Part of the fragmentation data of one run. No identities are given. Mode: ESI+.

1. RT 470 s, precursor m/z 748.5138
<mz_values>184.0733 573.4868 574.4883 185.0773 121.1058 177.1639 317.2528 418.9927 352.1455 198.1520 589.4852 385.2344 313.2802 221.1740</mz_values>
<intensity_values>100 44 22 20 11 10 10 10 10 9 9 8 7 7</intensity_values>

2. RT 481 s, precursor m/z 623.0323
<mz_values>623.0332 540.0073 477.9909 558.0188 475.9948 455.9882 393.9726 413.9767 541.0086 415.9723 331.9554 351.9606 289.9441 457.9817</mz_values>
<intensity_values>100 94 39 31 20 19 16 16 14 14 10 8 8 6</intensity_values>

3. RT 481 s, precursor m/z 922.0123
<mz_values>922.0113 184.0742 677.9842 789.9877 185.0801 565.9471 228.9721 637.4893 908.7427 478.9728 387.1833</mz_values>
<intensity_values>100 11 3 2 2 1 1 1 1 1 1</intensity_values>

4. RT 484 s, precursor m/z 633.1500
<mz_values>633.1503 357.0681 223.0639 355.0708 301.0595 356.0703 299.0619 225.0583 358.0683 287.0085 285.0104 300.0622 361.0265 224.0647</mz_values>
<intensity_values>100 14 7 7 7 7 6 6 5 5 5 4 4 3</intensity_values>

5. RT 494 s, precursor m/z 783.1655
<mz_values>184.0732 783.1650 300.0645 223.0634 357.0679 185.0747 356.0712 224.0641 225.0515 355.0687 431.0910 359.0351</mz_values>
<intensity_values>100 52 7 6 6 5 5 5 5 4 4 3</intensity_values>

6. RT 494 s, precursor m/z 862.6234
<mz_values>264.2695 520.5057 184.0729 265.2721 282.2792 521.5116 860.1816 252.2684 859.1627 502.5041 504.5117 844.6205 185.0757 845.6144</mz_values>
<intensity_values>100 41 34 26 19 13 12 10 8 8 6 5 4 4</intensity_values>

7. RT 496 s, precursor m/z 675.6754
<mz_values>338.3427 184.0721 321.3173 303.3028 339.3446 149.1314 128.1093 142.1214 184.1667 340.3444 95.0867 111.0797 212.1977 304.3054</mz_values>
<intensity_values>100 55 35 25 23 9 8 7 6 6 6 6 5 5</intensity_values>

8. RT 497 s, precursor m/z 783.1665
<mz_values>184.0730 783.1679 355.0715 357.0665 356.0726 299.0635 300.0611 360.0338 223.0618 185.0759 225.0434 301.0580 359.0263 361.0283</mz_values>
<intensity_values>100 85 17 11 7 6 6 6 5 5 5 5 5 5</intensity_values>

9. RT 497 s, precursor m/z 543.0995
<mz_values>543.0970 184.0726 284.2964 225.0603 311.2932 227.0363 300.0649 299.0616 540.5330 301.0593 283.2603 223.0635 228.0472 302.0629</mz_values>
<intensity_values>100 14 11 10 8 6 6 6 6 5 5 4 4 4</intensity_values>

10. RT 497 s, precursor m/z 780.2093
<mz_values>184.0734 355.0701 371.0998 356.0696 429.0883 223.0637 299.0590 357.0684 373.0834 430.0870 359.0287 297.0856 431.0848 300.0605</mz_values>
<intensity_values>100 83 37 35 35 34 28 26 19 17 17 11 11 10</intensity_values>

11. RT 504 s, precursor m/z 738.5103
<mz_values>184.0716 597.4886 598.4852 595.4764 601.5221 599.4887 596.4730 95.0871 263.2353 135.1185 335.2473 304.2572 185.0732 306.2839</mz_values>
<intensity_values>100 84 53 21 15 13 12 12 9 9 9 8 8 8</intensity_values>

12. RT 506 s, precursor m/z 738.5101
<mz_values>184.0735 597.4891 598.4900 601.5159 595.4708 599.4919 596.4774 261.2184 304.2608 121.1001 441.2903 175.1488 442.2987 97.0262</mz_values>
<intensity_values>100 93 39 20 18 13 11 7 7 7 5 5 5 5</intensity_values>

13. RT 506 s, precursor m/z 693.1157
<mz_values>693.1183 184.0752 420.9940 167.0511 346.9753 361.0256 185.0774 417.0403 360.0234 299.0531 300.0613 345.9726 691.1604 299.0807</mz_values>
<intensity_values>100 13 4 4 3 3 3 3 3 3 3 3 2 2</intensity_values>

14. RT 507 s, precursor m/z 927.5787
<mz_values>623.5034 624.5037 188.0917 239.2389 625.5126 220.0402 304.0804 184.0745 286.0685 441.2991 355.0772 359.0294</mz_values>
<intensity_values>100 42 18 7 7 6 5 4 4 4 3 3</intensity_values>

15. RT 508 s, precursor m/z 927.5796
<mz_values>623.5030 624.5063 188.0915 220.0376 625.5046 355.0704 359.0310 419.9941 923.0184 286.0686 239.2417 268.0597 184.0724 304.0761</mz_values>
<intensity_values>100 43 16 16 8 7 7 6 6 6 5 5 5 5</intensity_values>

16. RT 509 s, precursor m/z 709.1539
<mz_values>707.1682 184.0712 571.4761 357.0677 287.0188</mz_values>
<intensity_values>100 6 5 4 3</intensity_values>

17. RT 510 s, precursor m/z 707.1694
<mz_values>707.1688 357.0681 355.0700 356.0708 299.0622 361.0268 223.0633 301.0592 359.0296 300.0621 285.0091 360.0296 431.0870 358.0686</mz_values>
<intensity_values>100 12 8 8 6 6 6 5 5 5 4 3 3 3</intensity_values>

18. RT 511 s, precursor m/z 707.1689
<mz_values>707.1689 357.0674 356.0710 355.0690 223.0633 299.0630 361.0264 301.0606 285.0093 359.0276 225.0445 300.0624 360.0289 358.0683</mz_values>
<intensity_values>100 15 10 10 10 9 8 7 6 6 6 5 5 4</intensity_values>

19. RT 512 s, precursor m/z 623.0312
<mz_values>623.0328 540.0062 477.9910 558.0168 475.9943 393.9702 455.9884 415.9721 413.9766 541.0085 331.9531 351.9591 457.9837 289.9451</mz_values>
<intensity_values>100 89 31 29 20 18 16 13 12 10 9 7 5 4</intensity_values>

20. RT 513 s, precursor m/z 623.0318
<mz_values>540.0055 623.0319 477.9884 558.0162 455.9873 393.9702 475.9940 415.9719 413.9766 541.0093 331.9537 351.9617 289.9431 457.9839</mz_values>
<intensity_values>100 89 33 31 20 20 19 14 13 12 12 9 7 6</intensity_values>

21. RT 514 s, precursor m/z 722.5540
<mz_values>722.5558 184.0723 385.2706 185.0747 238.2522 336.2304 337.2330 145.1001 107.0903 135.1178 142.0765 283.1234 115.0500 137.0934</mz_values>
<intensity_values>100 41 10 6 4 4 4 3 3 3 3 3 2 2</intensity_values>

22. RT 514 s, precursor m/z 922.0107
<mz_values>922.0120 415.1751 527.3007 528.3026 472.2404 471.2368 416.1794 184.0739 563.2275 581.2360 619.2877 564.2481 675.3560 789.9841</mz_values>
<intensity_values>100 11 10 9 7 7 5 5 3 3 3 3 3 2</intensity_values>

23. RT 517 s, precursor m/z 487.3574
<mz_values>277.1224 319.1663 278.1258 184.0713 485.3783 403.0836 133.0909 320.1701 420.9910 190.0950 187.1224 131.0571 256.1463</mz_values>
<intensity_values>100 19 11 9 7 6 6 6 5 5 5 5 5</intensity_values>

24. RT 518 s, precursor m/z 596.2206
<mz_values>299.0616 223.0629 300.0616 225.0428 355.0691 301.0601 281.0511 356.0702 285.0114 167.0567 357.0694 303.0195 239.0954 226.0432</mz_values>
<intensity_values>100 30 30 25 25 16 13 10 9 8 8 6 5 4</intensity_values>

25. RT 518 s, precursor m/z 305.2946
<mz_values>305.2959 95.0614 96.0659 212.2366 133.0890 201.1053 122.1058 142.0767 262.2474</mz_values>
<intensity_values>100 10 8 7 5 4 4 4 4</intensity_values>

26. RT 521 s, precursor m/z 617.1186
<mz_values>617.1183 301.0627 299.0606 357.0693 223.0633 540.0073 225.0612 300.0634 224.0617 355.0675 226.0470 356.0693 227.0398 358.0729</mz_values>
<intensity_values>100 11 11 10 9 7 7 6 6 5 4 4 4 4</intensity_values>

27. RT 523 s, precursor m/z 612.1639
<mz_values>299.0621 223.0643 225.0439 355.0696 300.0626 609.3361 285.0083 356.0678 224.0642 610.3417 357.0664 373.0850 281.0534 226.0396</mz_values>
<intensity_values>100 63 48 41 36 19 18 16 16 11 11 11 11 9</intensity_values>

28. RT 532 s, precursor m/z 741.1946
<mz_values>299.0619 359.0289 167.0555 239.0952 300.0627 415.0372 225.0430 355.0700 360.0294 344.9768 281.0512 301.0598 149.0451 361.0269</mz_values>
<intensity_values>100 54 38 31 24 22 21 16 16 16 15 13 13 10</intensity_values>

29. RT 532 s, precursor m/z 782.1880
<mz_values>782.1890 357.0689 355.0706 356.0704 299.0628 358.0676 361.0274 301.0598 223.0635 373.0989 300.0623 360.0293 359.0284 285.0111</mz_values>
<intensity_values>100 13 8 8 6 6 5 5 5 4 4 3 3 3</intensity_values>

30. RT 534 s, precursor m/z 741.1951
<mz_values>299.0616 167.0550 359.0279 239.0950 300.0625 225.0425 344.9775 415.0374 360.0289 355.0693 301.0600 285.0100 281.0508 361.0254</mz_values>
<intensity_values>100 54 53 36 24 24 18 17 17 15 11 11 10 10</intensity_values>

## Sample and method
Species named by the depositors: Chordata
Instrument: maXis
Extract: methanol (100%)
Material: feces (bile acid extract)
Animal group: birds
Method: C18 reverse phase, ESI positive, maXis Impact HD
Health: no disease reported
Project: TEST Bile Acids
Tags: Bile Acids
MassIVE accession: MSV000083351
